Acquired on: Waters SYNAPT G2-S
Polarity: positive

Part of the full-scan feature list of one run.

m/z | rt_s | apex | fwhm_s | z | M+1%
352.8733 | 89 | 1.9e3 | 22 | - | -
234.9492 | 89 | 1.7e3 | 24 | - | -
166.9592 | 89 | 1.6e3 | 30 | - | -
393.2980 | 89 | 1.5e3 | 9 | - | -
459.2718 | 89 | 1.3e3 | 10 | - | -
231.0487 | 89 | 1.1e3 | 8 | - | -
318.8647 | 90 | 3.3e3 | 19 | - | -
471.2873 | 90 | 1.4e3 | 11 | - | -
136.9905 | 91 | 2.1e3 | 7 | - | -
620.8005 | 91 | 1.6e3 | 24 | - | -
172.9865 | 91 | 1.2e3 | 9 | - | -
348.8589 | 92 | 2.4e3 | 14 | - | -
286.8971 | 92 | 1.9e3 | 41 | - | -
488.3037 | 92 | 1.2e3 | 10 | - | -
365.1488 | 93 | 1.7e3 | 21 | - | -
302.8544 | 93 | 1.6e3 | 15 | - | -
316.8711 | 93 | 1.5e3 | 13 | - | -
307.1925 | 93 | 1.4e3 | 37 | - | -
195.1010 | 93 | 1.3e3 | 22 | - | -
250.9646 | 93 | 1.3e3 | 17 | - | -
467.3853 | 93 | 1.3e3 | 9 | - | -
224.9130 | 94 | 2.4e3 | 40 | - | -
388.9008 | 94 | 2.2e3 | 25 | - | -
546.7998 | 94 | 1.7e3 | 23 | - | -
356.8623 | 94 | 1.6e3 | 10 | - | -
464.8090 | 96 | 1.9e3 | 15 | - | -
575.4629 | 96 | 1.4e3 | 14 | - | -
128.0202 | 96 | 1.1e3 | 8 | - | -
426.8348 | 97 | 1.7e3 | 10 | - | -
229.8936 | 97 | 1.6e3 | 30 | - | -
221.1536 | 97 | 1.5e3 | 28 | - | -
336.8876 | 97 | 1.4e3 | 21 | - | -
447.3595 | 98 | 2.1e3 | 42 | - | -
172.1527 | 98 | 1.4e3 | 19 | - | -
86.9539 | 98 | 1.4e3 | 37 | - | -
119.0195 | 98 | 1.4e3 | 15 | - | -
430.8549 | 98 | 1.3e3 | 9 | - | -
523.3372 | 98 | 1.2e3 | 6 | - | -
182.9409 | 98 | 1.2e3 | 6 | - | -
427.2464 | 99 | 1.5e3 | 6 | - | -
264.9617 | 99 | 1.3e3 | 18 | - | -
481.3650 | 100 | 1.4e3 | 6 | - | -
240.9268 | 100 | 1.4e3 | 19 | - | -
339.2187 | 101 | 1.8e3 | 17 | - | -
359.2413 | 101 | 1.2e3 | 9 | - | -
233.9314 | 101 | 1.2e3 | 17 | - | -
622.8416 | 102 | 1.7e3 | 80 | - | -
202.9638 | 102 | 1.5e3 | 12 | - | -
476.8380 | 103 | 1.9e3 | 19 | - | -
224.9280 | 103 | 1.4e3 | 11 | - | -
257.1486 | 103 | 1.2e3 | 7 | - | -
328.8952 | 106 | 2.8e3 | 36 | - | -
308.9075 | 106 | 1.8e3 | 13 | - | -
652.7914 | 106 | 1.6e3 | 8 | - | -
669.6202 | 106 | 1.5e3 | 10 | - | -
265.0237 | 106 | 1.2e3 | 11 | - | -
407.3147 | 107 | 1.6e3 | 8 | - | -
421.2318 | 107 | 1.2e3 | 10 | - | -
277.2151 | 107 | 1.1e3 | 11 | - | -
238.8858 | 108 | 1.6e3 | 8 | - | -
252.9505 | 108 | 1.6e3 | 36 | - | -
193.1217 | 108 | 1.3e3 | 21 | - | -
555.2974 | 108 | 1.2e3 | 12 | - | -
568.7856 | 109 | 1.7e3 | 9 | - | -
259.0229 | 109 | 1.3e3 | 13 | - | -
221.1613 | 110 | 1.4e3 | 8 | - | -
425.3777 | 110 | 1.1e3 | 16 | - | -
343.2955 | 111 | 1.3e3 | 9 | - | -
427.2790 | 111 | 1.2e3 | 5 | - | -
456.3140 | 112 | 1.5e3 | 7 | - | -
319.1936 | 112 | 1.3e3 | 9 | - | -
164.9801 | 112 | 1.3e3 | 5 | - | -
233.9141 | 112 | 1.2e3 | 5 | - | -
166.9593 | 113 | 1.6e3 | 21 | - | -
118.9470 | 113 | 1.5e3 | 20 | - | -
408.8516 | 113 | 1.3e3 | 8 | - | -
479.4074 | 115 | 1.5e3 | 7 | - | -
130.0326 | 115 | 1.3e3 | 18 | - | -
